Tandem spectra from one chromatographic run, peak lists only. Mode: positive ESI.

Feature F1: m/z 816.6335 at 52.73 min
- (184.0387,100)
- (464.4556,3)
- (488.5632,2)
- (506.5535,4)
- (550.3644,23)
- (631.5843,11)
- (718.5745,15)
- (757.6132,7)
- (773.5537,3)
- (798.5977,2)

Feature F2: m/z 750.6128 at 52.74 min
- (184.0011,58)
- (364.2202,92)
- (365.2112,100)
- (366.1993,48)
- (386.2738,37)
- (387.2682,40)
- (390.3251,27)
- (565.5583,35)
- (609.6142,72)
- (732.5836,49)

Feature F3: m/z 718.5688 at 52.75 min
- (184.0074,100)
- (185.0048,20)
- (186.0634,5)
- (451.3860,1)
- (476.3274,2)
- (477.3259,3)
- (478.4009,2)
- (577.5902,3)
- (658.7567,2)
- (700.6215,3)

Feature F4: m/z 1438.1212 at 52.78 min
- (690.6153,7)
- (691.6602,10)
- (692.5916,100)
- (706.6097,10)
- (746.5990,82)
- (747.6042,11)
- (760.7002,15)
- (875.6525,4)
- (929.6785,10)
- (1379.0681,6)

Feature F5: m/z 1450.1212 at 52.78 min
- (690.6394,7)
- (691.8329,11)
- (692.6179,100)
- (706.6285,11)
- (758.6190,79)
- (759.6328,10)
- (772.6057,16)
- (875.5143,4)
- (941.6768,13)
- (1391.2115,5)

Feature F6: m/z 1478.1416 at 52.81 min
- (692.5913,100)
- (693.6692,96)
- (694.6234,20)
- (732.5780,20)
- (746.5920,25)
- (784.6420,63)
- (785.6363,84)
- (786.6190,24)
- (798.6959,17)
- (799.6528,16)

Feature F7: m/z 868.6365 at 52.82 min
- (183.9765,39)
- (482.2918,65)
- (490.3124,21)
- (508.4257,69)
- (609.6526,56)
- (683.6151,19)
- (808.4745,100)
- (809.6252,21)
- (850.6775,82)
- (868.6343,37)

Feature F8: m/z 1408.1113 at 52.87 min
- (690.5780,5)
- (691.6351,5)
- (692.6018,100)
- (706.5710,11)
- (716.5706,69)
- (717.5429,6)
- (730.5756,15)
- (875.7656,5)
- (899.6835,9)
- (1349.0496,5)

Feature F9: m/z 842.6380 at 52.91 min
- (183.9898,87)
- (491.3636,13)
- (655.5444,12)
- (657.7252,100)
- (744.8015,13)
- (782.3806,11)
- (783.6602,38)
- (784.6981,19)
- (824.7654,22)
- (825.7251,16)

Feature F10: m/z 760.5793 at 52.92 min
- (184.0123,100)
- (185.1013,21)
- (186.1666,7)
- (497.2209,2)
- (551.3488,2)
- (677.0737,4)
- (699.7450,2)
- (735.2030,4)
- (742.6178,3)
- (754.4008,3)

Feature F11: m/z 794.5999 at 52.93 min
- (184.0144,100)
- (185.0212,21)
- (186.0381,10)
- (483.4353,2)
- (611.5485,12)
- (653.5400,5)
- (696.4773,1)
- (735.5292,76)

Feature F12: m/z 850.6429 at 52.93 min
- (146.9816,10)
- (184.0731,100)
- (262.0493,14)
- (269.8642,5)
- (310.0804,6)
- (320.1610,6)
- (381.4493,6)
- (414.4676,6)
- (456.6843,5)
- (752.5660,13)

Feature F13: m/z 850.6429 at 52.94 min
- (473.7881,11)
- (563.2604,12)
- (588.8079,14)
- (665.4727,45)
- (667.6125,65)
- (752.6550,40)
- (763.6296,40)
- (768.6689,25)
- (791.6909,67)
- (850.6447,100)

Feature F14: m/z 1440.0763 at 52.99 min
- (692.6113,92)
- (693.6268,100)
- (694.5706,30)
- (706.7351,9)
- (746.6102,53)
- (747.5905,66)
- (748.6402,29)
- (760.6750,11)
- (761.6615,18)
- (930.7058,15)

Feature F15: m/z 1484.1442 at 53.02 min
- (691.8961,4)
- (692.6127,64)
- (706.6106,10)
- (717.6064,5)
- (767.6218,5)
- (792.6085,100)
- (793.6279,8)
- (806.6670,13)
- (975.7758,8)
- (1425.1945,4)

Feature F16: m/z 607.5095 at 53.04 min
- (247.2205,10)
- (265.2137,42)
- (266.3322,58)
- (267.2365,50)
- (268.2830,24)
- (279.2681,100)
- (322.3195,7)
- (533.6400,12)
- (551.4229,15)
- (589.6665,15)

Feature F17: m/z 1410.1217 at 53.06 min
- (692.6376,100)
- (693.6187,73)
- (694.6133,18)
- (706.6033,15)
- (707.6498,8)
- (716.6420,39)
- (717.6199,47)
- (718.6104,62)
- (731.6433,10)
- (732.6294,11)

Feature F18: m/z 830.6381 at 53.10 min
- (184.1045,5)
- (472.3671,2)
- (535.2066,4)
- (647.4859,20)
- (663.6495,2)
- (732.9784,2)
- (744.3485,2)
- (771.5756,100)
- (775.5665,2)
- (812.6051,2)

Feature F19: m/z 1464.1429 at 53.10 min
- (692.6003,100)
- (706.6401,15)
- (716.6133,10)
- (717.6537,11)
- (718.6261,20)
- (746.6390,22)
- (747.6248,15)
- (772.6171,80)
- (786.6848,18)
- (955.7710,12)

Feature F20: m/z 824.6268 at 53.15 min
- (540.4456,12)
- (614.4114,22)
- (636.3644,11)
- (639.5348,18)
- (726.5853,18)
- (765.5192,100)
- (782.3970,40)
- (790.3009,30)
- (796.9591,18)
- (807.0310,44)

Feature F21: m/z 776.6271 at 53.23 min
- (184.0317,87)
- (184.9935,29)
- (385.3770,88)
- (386.3641,18)
- (391.3311,100)
- (464.4876,20)
- (641.4550,42)
- (755.0079,35)
- (758.6881,46)
- (773.8849,21)

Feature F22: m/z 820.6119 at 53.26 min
- (184.0193,100)
- (185.0374,19)
- (186.0986,14)
- (491.5637,1)
- (510.4926,2)
- (511.6627,2)
- (637.5240,6)
- (733.9540,2)
- (738.8646,1)
- (761.5968,4)

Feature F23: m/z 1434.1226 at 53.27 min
- (692.6274,24)
- (716.5999,74)
- (717.6459,19)
- (718.6024,100)
- (730.6231,13)
- (732.6266,12)
- (742.6149,23)
- (899.6740,8)
- (901.7008,5)
- (1375.0392,8)

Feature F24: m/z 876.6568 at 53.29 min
- (464.2766,29)
- (476.3594,28)
- (605.5436,100)
- (689.5894,32)
- (734.7773,24)
- (778.5233,22)
- (789.3883,43)
- (794.4976,59)
- (817.7323,68)
- (858.8289,36)

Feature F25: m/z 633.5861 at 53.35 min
- (163.1613,6)
- (179.1310,12)
- (266.2435,16)
- (275.3119,9)
- (293.2386,100)
- (331.2674,5)
- (341.3431,9)
- (349.3268,16)
- (550.1125,5)
- (615.7324,11)

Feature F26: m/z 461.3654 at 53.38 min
- (441.1989,52)
- (450.1846,100)
- (453.6750,35)

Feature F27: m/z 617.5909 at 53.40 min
- (233.2709,37)
- (250.2610,31)
- (277.2696,87)
- (329.7254,21)
- (341.3538,100)
- (424.5157,24)
- (445.3668,48)
- (571.0712,61)
- (573.0924,22)
- (608.6177,86)

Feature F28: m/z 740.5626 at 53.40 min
- (146.9819,34)
- (184.0734,18)
- (535.5092,41)
- (536.5121,9)
- (557.4907,19)
- (558.4941,4)
- (599.5035,2)
- (681.4825,100)
- (682.4875,23)
- (740.5565,23)

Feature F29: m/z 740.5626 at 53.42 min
- (444.2588,3)
- (459.2340,2)
- (464.3049,2)
- (535.4756,4)
- (617.5563,2)
- (680.5769,6)
- (681.5425,100)
- (682.5081,12)
- (720.9562,2)
- (725.4825,2)

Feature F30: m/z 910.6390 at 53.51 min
- (282.9525,16)
- (465.4585,28)
- (534.6949,23)
- (572.3137,32)
- (606.3978,24)
- (651.6074,46)
- (654.3417,17)
- (747.9650,24)
- (850.6743,67)
- (892.8190,100)

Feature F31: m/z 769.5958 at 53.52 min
- (183.9599,100)
- (185.0510,10)
- (552.3632,2)
- (586.4999,4)
- (627.7853,2)
- (646.6066,2)
- (671.6274,12)
- (709.4614,3)
- (710.6403,7)
- (757.1106,2)

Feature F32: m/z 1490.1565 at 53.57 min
- (718.6398,100)
- (719.6171,15)
- (720.6361,16)
- (732.6508,13)
- (769.6642,16)
- (770.6737,19)
- (771.6614,12)
- (772.6305,73)
- (786.6556,16)
- (955.7023,7)

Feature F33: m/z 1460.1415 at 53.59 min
- (692.6276,54)
- (693.6104,10)
- (716.6443,9)
- (718.6481,100)
- (732.7421,10)
- (742.6580,73)
- (744.7136,9)
- (756.6653,13)
- (768.7189,53)
- (782.7380,8)

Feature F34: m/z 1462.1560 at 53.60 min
- (692.5900,20)
- (693.6282,21)
- (718.6601,100)
- (719.6439,50)
- (732.6933,12)
- (742.6763,30)
- (743.6856,39)
- (744.6581,69)
- (768.6224,21)
- (769.6637,33)

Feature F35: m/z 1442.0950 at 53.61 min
- (718.8087,28)
- (719.6793,35)
- (720.7252,55)
- (721.7006,100)
- (722.6400,33)
- (734.6226,34)
- (735.6829,26)
- (747.9014,32)
- (906.4385,24)
- (1382.1985,24)

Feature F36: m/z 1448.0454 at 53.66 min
- (364.2617,48)
- (717.9630,30)
- (718.6815,74)
- (719.5836,25)
- (724.7738,51)
- (725.5388,100)
- (730.7012,24)
- (731.6995,32)
- (901.7098,99)
- (947.7296,30)

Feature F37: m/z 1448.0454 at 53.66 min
- (361.2365,8)
- (364.2347,23)
- (583.5254,10)
- (706.5116,5)
- (718.5967,3)
- (724.4656,100)
- (725.1267,2)
- (730.7032,2)
- (744.6825,2)
- (946.8525,18)

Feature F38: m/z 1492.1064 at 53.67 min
- (627.5740,15)
- (718.5782,88)
- (719.6196,100)
- (720.6379,34)
- (733.6490,16)
- (758.5743,16)
- (772.6584,56)
- (773.6049,78)
- (774.7170,22)
- (787.7669,18)

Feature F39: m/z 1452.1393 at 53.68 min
- (718.6591,100)
- (719.6300,40)
- (732.6270,13)
- (733.7870,8)
- (734.6422,62)
- (735.6262,25)
- (748.6520,13)
- (749.6659,5)
- (917.6564,11)
- (1393.1125,4)

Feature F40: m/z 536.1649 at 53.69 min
- (149.0449,61)
- (167.0554,11)
- (221.0844,15)
- (223.0636,12)
- (281.0511,88)
- (299.0617,100)
- (341.0180,12)
- (344.9767,24)
- (359.0285,16)
- (415.0369,53)

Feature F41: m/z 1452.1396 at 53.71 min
- (692.7002,2)
- (718.6155,100)
- (719.6641,2)
- (732.6677,11)
- (733.9628,4)
- (734.6014,55)
- (748.5701,13)
- (901.6371,3)
- (917.6294,8)
- (1393.0654,5)

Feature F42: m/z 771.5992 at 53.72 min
- (98.9840,1)
- (104.1068,1)
- (124.9996,6)
- (127.0042,1)
- (184.0730,100)
- (185.0766,34)
- (186.0774,25)
- (187.0803,3)

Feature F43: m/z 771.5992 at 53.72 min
- (184.0112,100)
- (185.0793,28)
- (186.0787,16)
- (187.1643,2)
- (485.5596,2)
- (629.4878,3)
- (630.5981,2)
- (642.9401,1)
- (712.4496,1)
- (728.6222,2)

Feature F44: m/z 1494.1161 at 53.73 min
- (719.6391,10)
- (720.6769,9)
- (734.6224,97)
- (735.7047,15)
- (748.6407,14)
- (758.6627,10)
- (759.6591,10)
- (760.6500,100)
- (773.6724,9)
- (774.7028,16)

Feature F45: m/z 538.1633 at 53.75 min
- (281.0580,9)
- (282.0377,4)
- (283.0480,11)
- (504.0814,1)
- (505.1474,36)
- (521.1483,100)

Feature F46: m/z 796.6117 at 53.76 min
- (184.0204,100)
- (184.9777,28)
- (186.0250,11)
- (509.6508,1)
- (510.4609,1)
- (540.4497,2)
- (737.5968,3)
- (753.5317,3)

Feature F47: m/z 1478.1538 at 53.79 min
- (718.5626,100)
- (719.6253,5)
- (732.7122,10)
- (734.5913,15)
- (743.7324,6)
- (744.7133,20)
- (760.6036,75)
- (774.6740,13)
- (943.6682,9)
- (1419.2433,6)

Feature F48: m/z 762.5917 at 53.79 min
- (184.0344,100)
- (185.0210,31)
- (186.0320,11)
- (719.4709,4)

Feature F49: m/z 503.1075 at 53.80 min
- (149.0448,100)
- (167.0553,19)
- (221.0841,17)
- (281.0509,61)
- (299.0613,64)
- (326.9654,13)
- (341.0177,13)
- (344.9764,42)
- (359.0281,15)
- (415.0356,36)

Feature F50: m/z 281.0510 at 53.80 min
- (251.0034,1)
- (265.0197,12)
- (266.0193,1)
- (266.9991,2)
- (281.0509,100)

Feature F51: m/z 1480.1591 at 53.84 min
- (718.6477,97)
- (719.6246,100)
- (720.6082,19)
- (733.6547,12)
- (744.6789,12)
- (745.6653,16)
- (760.6493,62)
- (761.6434,78)
- (762.6274,14)
- (775.6398,15)

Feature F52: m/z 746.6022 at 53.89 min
- (184.0986,99)
- (185.1478,20)
- (186.0757,4)
- (361.0704,2)
- (386.4105,17)
- (481.2215,9)
- (605.7119,15)
- (623.6361,11)
- (685.7344,7)
- (703.5956,100)

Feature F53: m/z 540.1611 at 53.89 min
- (149.0449,84)
- (151.0415,63)
- (283.0479,88)
- (284.0484,29)
- (285.0453,34)
- (301.0591,100)
- (302.0598,35)
- (303.0562,41)
- (346.9732,30)
- (348.9714,34)

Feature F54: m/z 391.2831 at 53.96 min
- (113.0314,3)
- (124.0966,5)
- (134.9521,5)
- (281.3381,4)
- (292.3093,3)
- (293.3403,100)
- (294.2747,3)

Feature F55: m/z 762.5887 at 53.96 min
- (104.1071,1)
- (124.9999,3)
- (127.0041,1)
- (146.9818,2)
- (184.0733,100)
- (185.0770,42)
- (186.0777,42)
- (187.0812,10)
- (188.0820,1)
- (705.4832,1)

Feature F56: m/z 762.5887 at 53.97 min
- (184.0101,100)
- (185.0337,54)
- (186.0746,35)
- (187.1110,27)
- (408.3909,17)
- (417.3372,11)
- (459.0513,13)
- (666.4536,55)
- (667.5522,41)
- (705.6102,42)

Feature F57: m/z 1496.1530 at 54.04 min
- (734.6105,63)
- (735.6038,88)
- (736.5974,27)
- (748.6594,12)
- (749.6276,18)
- (760.6130,82)
- (761.5890,100)
- (762.5851,39)
- (774.6667,12)
- (775.6418,17)

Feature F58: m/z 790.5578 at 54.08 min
- (146.9817,40)
- (184.0733,100)
- (370.8652,7)
- (481.0756,8)
- (569.6691,7)
- (585.5275,17)
- (607.5043,42)
- (731.4988,51)
- (760.5602,8)
- (774.8651,8)

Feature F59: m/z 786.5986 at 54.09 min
- (184.0612,100)
- (410.3304,3)
- (503.1546,8)
- (590.6714,3)
- (603.5739,24)
- (668.6013,2)
- (727.0474,12)
- (727.6754,17)
- (758.5138,3)
- (768.7426,13)

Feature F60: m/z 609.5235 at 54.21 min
- (147.1663,26)
- (199.1654,33)
- (245.2106,37)
- (279.2907,73)
- (283.2736,33)
- (305.3562,44)
- (367.1069,31)
- (517.5825,44)
- (535.2253,28)
- (591.6481,100)

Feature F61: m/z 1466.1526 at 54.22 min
- (504.4237,7)
- (705.5493,18)
- (706.6365,100)
- (720.7391,19)
- (760.6000,61)
- (761.6860,7)
- (762.5948,8)
- (774.6823,19)
- (954.7496,5)
- (1406.9434,5)

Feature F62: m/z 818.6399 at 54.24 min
- (184.0897,100)
- (456.1483,3)
- (486.0508,8)
- (490.2735,4)
- (552.5567,7)
- (634.6968,8)
- (758.2471,6)
- (759.5292,98)
- (760.5305,13)
- (801.6238,5)

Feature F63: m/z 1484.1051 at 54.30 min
- (718.6953,100)
- (732.8491,13)
- (742.6039,15)
- (744.7018,22)
- (760.7107,43)
- (761.6417,18)
- (762.6547,19)
- (768.6511,72)
- (769.6298,9)
- (794.6748,13)

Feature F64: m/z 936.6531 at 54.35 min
- (360.1180,22)
- (366.1296,26)
- (653.0702,27)
- (723.7959,20)
- (773.0753,7)
- (889.0690,10)
- (932.2170,100)

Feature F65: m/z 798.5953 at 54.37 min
- (183.9585,27)
- (185.9699,2)
- (615.6199,3)
- (739.4630,100)
- (740.3101,2)
- (755.6467,15)

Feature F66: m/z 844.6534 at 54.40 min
- (183.9934,30)
- (264.1664,7)
- (464.3687,22)
- (479.2640,12)
- (504.5368,9)
- (588.4177,10)
- (661.7141,13)
- (784.6108,50)
- (785.7002,100)
- (826.8157,16)

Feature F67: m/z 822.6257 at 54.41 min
- (104.1070,1)
- (124.9998,3)
- (184.0732,100)
- (185.0768,20)
- (186.0775,7)
- (639.4399,10)

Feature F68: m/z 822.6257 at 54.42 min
- (184.0612,3)
- (184.8960,4)
- (455.3082,2)
- (506.9642,3)
- (566.4414,8)
- (639.4733,100)
- (640.5469,12)
- (763.4126,60)
- (764.5161,8)
- (804.3485,4)

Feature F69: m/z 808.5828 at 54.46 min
- (95.0857,2)
- (146.9818,100)
- (184.0731,22)
- (265.2524,4)
- (467.2534,6)
- (504.3449,2)
- (603.5345,42)
- (625.5164,80)
- (749.5089,21)
- (808.5820,8)

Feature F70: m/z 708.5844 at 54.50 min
- (104.1068,2)
- (124.9997,5)
- (146.9819,2)
- (184.0731,100)
- (185.0768,27)
- (186.0774,12)
- (266.2841,2)
- (267.2867,2)
- (292.2994,9)

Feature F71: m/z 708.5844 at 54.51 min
- (182.1764,41)
- (241.0894,32)
- (562.5583,78)
- (568.3052,18)
- (583.5519,58)
- (584.6082,100)
- (585.4664,57)
- (665.3022,35)
- (679.7452,45)
- (689.7206,31)

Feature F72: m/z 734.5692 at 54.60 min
- (155.0882,1)
- (184.0382,100)
- (185.0152,11)
- (185.9861,2)
- (198.2026,2)
- (292.2722,2)
- (478.8560,2)

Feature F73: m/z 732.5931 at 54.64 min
- (184.0544,100)
- (293.2252,13)
- (350.2246,7)
- (585.6019,3)
- (586.6195,4)
- (587.5627,15)
- (607.5281,3)
- (608.5503,44)
- (609.6604,8)
- (635.2234,3)

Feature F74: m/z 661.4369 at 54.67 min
- (175.1674,13)
- (250.1958,43)
- (320.1803,30)
- (364.7803,15)
- (549.6960,27)
- (605.6118,100)
- (634.3848,42)
- (643.6580,28)

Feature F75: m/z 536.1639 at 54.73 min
- (149.0448,67)
- (167.0554,13)
- (221.0843,15)
- (223.0636,13)
- (281.0510,88)
- (299.0616,100)
- (341.0177,10)
- (344.9764,24)
- (359.0284,16)
- (415.0367,45)

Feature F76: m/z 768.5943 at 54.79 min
- (184.0600,100)
- (439.2697,5)
- (504.3694,3)
- (528.2202,3)
- (585.7419,6)
- (627.5686,27)
- (670.7338,13)
- (709.7126,6)
- (725.3383,2)

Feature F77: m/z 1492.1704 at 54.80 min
- (706.5237,81)
- (707.6957,30)
- (732.6412,100)
- (733.7053,27)
- (760.7417,67)
- (761.6414,28)
- (786.6789,51)
- (787.7330,49)
- (800.7183,28)
- (943.6327,17)

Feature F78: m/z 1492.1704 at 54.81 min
- (706.5374,74)
- (732.7444,68)
- (733.6182,30)
- (760.5083,23)
- (761.8186,42)
- (775.7848,22)
- (786.6307,100)
- (943.6749,25)
- (1061.7627,28)
- (1432.9467,35)

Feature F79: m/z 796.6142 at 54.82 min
- (183.9874,100)
- (185.0020,28)
- (513.1953,5)
- (532.6341,6)
- (613.5118,5)
- (655.6071,13)
- (734.8687,5)
- (737.6689,6)
- (740.4631,16)
- (772.3409,7)

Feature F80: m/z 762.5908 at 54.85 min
- (183.9939,100)
- (184.9644,31)
- (185.9810,12)
- (378.2536,16)
- (385.2558,6)
- (497.4308,1)
- (498.4693,1)
- (744.6052,2)

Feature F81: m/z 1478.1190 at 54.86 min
- (691.9216,6)
- (692.6931,21)
- (717.6482,8)
- (718.5844,100)
- (732.6412,7)
- (760.5706,70)
- (774.6656,20)
- (786.6787,24)
- (800.7628,4)
- (943.8494,8)

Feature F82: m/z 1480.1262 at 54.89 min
- (692.5823,29)
- (693.5610,26)
- (718.6252,100)
- (719.6316,94)
- (720.5848,28)
- (760.6151,58)
- (761.5969,78)
- (762.5793,27)
- (786.6107,18)
- (787.6223,26)

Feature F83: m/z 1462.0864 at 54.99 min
- (125.0006,3)
- (184.0728,100)
- (185.0764,6)
- (577.5223,9)
- (578.5240,9)
- (603.5336,13)
- (604.5389,13)
- (1262.9139,4)
- (1268.8953,4)
- (1297.6688,8)

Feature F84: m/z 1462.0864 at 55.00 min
- (577.6107,19)
- (603.5912,38)
- (604.6046,35)
- (718.5872,100)
- (719.5580,50)
- (732.9126,20)
- (744.7751,99)
- (745.5906,28)
- (770.7229,19)
- (771.6193,16)

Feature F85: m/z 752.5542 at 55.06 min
- (201.1725,100)
- (349.3542,81)
- (383.2285,65)
- (391.2635,43)
- (469.5453,92)
- (582.0403,42)
- (628.6682,72)
- (629.8356,55)
- (694.5607,85)
- (734.4977,81)

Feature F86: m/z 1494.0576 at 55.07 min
- (707.6031,20)
- (708.6844,14)
- (732.6521,19)
- (733.6093,37)
- (734.6376,100)
- (735.5676,16)
- (748.7007,14)
- (760.6160,89)
- (761.6457,38)
- (762.6238,25)

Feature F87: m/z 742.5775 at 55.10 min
- (184.0557,100)
- (419.3538,11)
- (443.1222,13)
- (459.3757,11)
- (655.2363,16)
- (683.7498,14)
- (701.1339,17)
- (717.8105,12)
- (725.0704,11)
- (731.8423,13)

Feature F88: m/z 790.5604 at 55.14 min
- (184.0148,15)
- (185.0779,5)
- (186.0701,7)
- (187.0767,1)
- (405.3338,1)
- (605.5979,100)
- (649.5574,18)
- (692.5072,2)
- (731.5615,19)
- (747.5768,15)

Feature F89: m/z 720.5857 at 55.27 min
- (184.1093,100)
- (381.1902,11)
- (441.4437,25)
- (474.3848,16)
- (478.3763,37)
- (676.6820,9)
- (677.3881,33)
- (678.7023,8)
- (702.2618,25)

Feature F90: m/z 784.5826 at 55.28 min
- (184.0754,36)
- (446.2253,5)
- (488.2223,11)
- (579.5259,4)
- (601.7757,15)
- (661.5253,10)
- (724.6255,17)
- (725.5782,100)
- (741.7712,16)
- (756.8357,15)

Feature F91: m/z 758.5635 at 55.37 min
- (184.0380,100)
- (184.9208,3)
- (293.3234,2)
- (320.2001,4)
- (474.3784,3)
- (581.2490,5)
- (634.6200,6)
- (715.5081,5)
- (740.6290,2)
- (741.8558,3)

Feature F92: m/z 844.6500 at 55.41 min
- (184.0358,34)
- (463.3469,19)
- (465.2514,34)
- (478.2455,22)
- (550.2712,16)
- (659.5361,15)
- (723.7968,20)
- (785.7084,100)
- (826.7417,32)
- (837.1979,19)

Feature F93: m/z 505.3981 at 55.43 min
- (106.8854,26)
- (108.0443,59)
- (124.9997,47)
- (129.9478,27)
- (163.0149,43)
- (165.9147,26)
- (242.2180,26)
- (267.2839,28)
- (297.0852,26)
- (446.2719,100)

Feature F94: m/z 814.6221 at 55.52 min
- (184.0226,100)
- (185.0550,22)
- (186.0769,12)
- (627.6852,6)
- (673.6547,6)
- (691.5669,6)
- (716.6550,5)
- (755.5088,34)
- (771.6512,7)
- (796.7946,8)

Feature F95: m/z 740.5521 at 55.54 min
- (378.3220,49)
- (380.4258,32)
- (457.2857,37)
- (458.0881,49)
- (599.6676,37)
- (616.6442,49)
- (681.6127,100)
- (682.5110,35)
- (722.6163,42)
- (735.3798,40)

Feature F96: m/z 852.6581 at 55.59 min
- (511.1890,26)
- (544.4155,29)
- (568.7197,27)
- (570.3437,32)
- (668.6636,71)
- (669.5933,100)
- (765.7555,42)
- (783.3687,40)
- (793.4570,66)
- (834.7728,27)

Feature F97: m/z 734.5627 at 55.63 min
- (184.0111,100)
- (185.0159,24)
- (186.0324,3)
- (358.2249,1)
- (420.4333,1)
- (587.8471,1)
- (588.9754,2)
- (610.7070,4)
- (675.6888,2)
- (734.5599,22)

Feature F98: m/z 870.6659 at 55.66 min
- (183.8930,100)
- (469.4110,46)
- (502.2535,28)
- (596.7306,35)
- (609.5837,23)
- (811.4952,34)
- (812.7375,26)
- (828.5348,35)
- (843.0049,41)
- (852.6774,66)

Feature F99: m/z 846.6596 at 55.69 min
- (184.0042,100)
- (184.9740,5)
- (661.7820,9)
- (663.5551,17)
- (705.8562,6)
- (786.6433,10)
- (787.6201,32)
- (788.8035,2)
- (790.4662,3)
- (828.8396,3)

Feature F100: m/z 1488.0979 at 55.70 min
- (603.5826,100)
- (718.6455,11)
- (719.6921,3)
- (732.5619,5)
- (743.7117,3)
- (744.6000,70)
- (756.7240,2)
- (770.5732,14)
- (784.7474,2)
- (796.7667,2)

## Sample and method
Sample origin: Homo sapiens
MS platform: LTQ Orbitrap Velos
Study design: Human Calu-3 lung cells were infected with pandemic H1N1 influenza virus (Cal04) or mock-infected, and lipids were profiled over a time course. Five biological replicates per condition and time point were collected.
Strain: Calu-3
Treatment: mock infection
Material: cultured lung cells, lipid extract
Time: 0 h
Extract: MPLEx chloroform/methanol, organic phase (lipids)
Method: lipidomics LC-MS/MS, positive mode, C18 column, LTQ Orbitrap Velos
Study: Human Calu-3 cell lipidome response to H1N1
